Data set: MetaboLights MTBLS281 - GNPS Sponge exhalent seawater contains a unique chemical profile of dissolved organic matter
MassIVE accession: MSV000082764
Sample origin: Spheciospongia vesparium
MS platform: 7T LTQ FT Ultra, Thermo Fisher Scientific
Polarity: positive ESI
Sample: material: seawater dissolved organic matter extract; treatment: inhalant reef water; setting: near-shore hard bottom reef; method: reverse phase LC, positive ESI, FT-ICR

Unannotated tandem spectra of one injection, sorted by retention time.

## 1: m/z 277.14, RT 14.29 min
260.1101  6% / 259.1611  100% / 249.0785  9% / 245.1079  4% / 241.0491  6% /
235.1010  13% / 233.2674  7% / 232.2193  2% / 231.0154  22% / 219.0985  3% /
217.1922  10% / 213.2360  3% / 205.0932  2% / 203.2253  2% / 199.1423  3% /
193.0278  2% / 189.1742  4% / 150.0237  4%

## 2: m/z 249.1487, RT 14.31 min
249.1488  17% / 232.1756  5% / 231.0670  100% / 230.0082  2% / 221.0995  7% /
217.1200  2% / 213.2132  5% / 207.0811  12% / 205.0723  3% / 203.0954  14% /
191.1848  2% / 189.0807  10% / 185.0773  4% / 174.9856  5% / 161.1186  3%

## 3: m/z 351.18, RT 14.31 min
334.2394  6% / 333.0593  100% / 332.1933  6% / 323.2405  5% / 319.1578  5% /
316.1964  3% / 315.0485  16% / 308.1003  3% / 307.0639  4% / 306.2282  7% /
305.0445  14% / 297.0476  4% / 291.3045  3% / 289.0009  2% / 287.1084  6% /
269.2836  3% / 233.0701  3% / 217.2394  3%

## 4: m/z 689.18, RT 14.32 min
680.1542  6% / 679.1925  4% / 674.6884  5% / 672.7446  5% / 672.2222  7% /
671.1591  100% / 670.1661  40% / 666.6821  4% / 657.1368  6% / 653.1771  21% /
652.3632  6% / 645.2899  8% / 643.3547  10% / 626.4398  5% / 625.3689  4% /
582.6168  5% / 546.2230  5% / 542.4653  4%

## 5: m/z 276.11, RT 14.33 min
266.8668  9% / 259.1631  14% / 258.0950  100% / 257.1996  7% / 248.1417  14% /
240.2414  5% / 234.0208  17% / 233.2337  7% / 232.1148  7% / 231.1010  8% /
230.2366  22% / 229.1486  7% / 216.0598  12% / 204.1660  7% / 202.1326  5% /
200.0312  4% / 161.1184  5% / 148.1519  5%

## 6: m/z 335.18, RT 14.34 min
318.1924  4% / 317.0517  100% / 307.1571  6% / 302.9282  2% / 299.1802  19% /
293.1866  3% / 291.2636  3% / 290.1031  4% / 289.0227  17% / 281.0472  3% /
275.1282  6% / 273.0353  4% / 271.1579  7% / 257.1651  3% / 255.1554  3% /
245.1103  2% / 215.1893  2% / 207.0042  3%

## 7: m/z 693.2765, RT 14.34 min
683.9013  4% / 676.2208  13% / 675.1741  100% / 665.1190  2% / 661.2055  3% /
657.3477  8% / 649.3680  11% / 631.2485  2% / 629.9759  3% / 611.0142  2% /
601.3838  2% / 593.2705  2% / 374.3743  3%

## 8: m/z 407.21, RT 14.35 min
389.9604  6% / 389.0741  100% / 379.0200  2% / 372.0974  2% / 371.0252  20% /
366.0625  2% / 365.1945  3% / 362.9825  7% / 362.0454  10% / 361.0140  13% /
346.8809  6% / 345.1606  2% / 343.0386  5% / 329.1893  5% / 324.8989  2% /
317.2913  2% / 273.0494  2% / 261.2187  2%

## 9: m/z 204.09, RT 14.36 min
204.0933  62% / 186.0042  100% / 176.0619  28% / 167.9753  39% / 162.0892  6% /
161.0979  7% / 158.1688  3% / 144.0979  4% / 138.0382  5% / 125.9373  61%

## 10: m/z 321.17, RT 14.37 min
303.7355  2% / 303.0684  100% / 301.8888  2% / 293.1363  4% / 289.1956  3% /
285.1148  16% / 279.2022  4% / 277.1461  3% / 275.1967  13% / 263.1915  3% /
261.1663  6% / 259.2170  3% / 257.1740  7% / 243.0866  4% / 233.0714  2% /
229.1445  2% / 161.0744  5%

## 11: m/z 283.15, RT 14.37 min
265.9411  4% / 265.0386  100% / 255.0389  4% / 251.0798  4% / 247.0769  11% /
240.9985  3% / 239.1558  4% / 238.1157  3% / 237.0186  8% / 227.1018  2% /
224.9832  14% / 223.0308  15% / 207.1245  2%

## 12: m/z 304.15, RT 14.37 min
287.1058  19% / 286.0606  100% / 285.2369  34% / 276.0780  15% / 268.3096  11% /
267.1202  7% / 262.1879  7% / 261.1621  9% / 260.1157  9% / 259.0974  7% /
258.0703  17% / 257.2053  6% / 245.1445  6% / 244.2098  8% / 233.2032  6% /
232.2087  5% / 204.2547  8% / 202.9886  6%
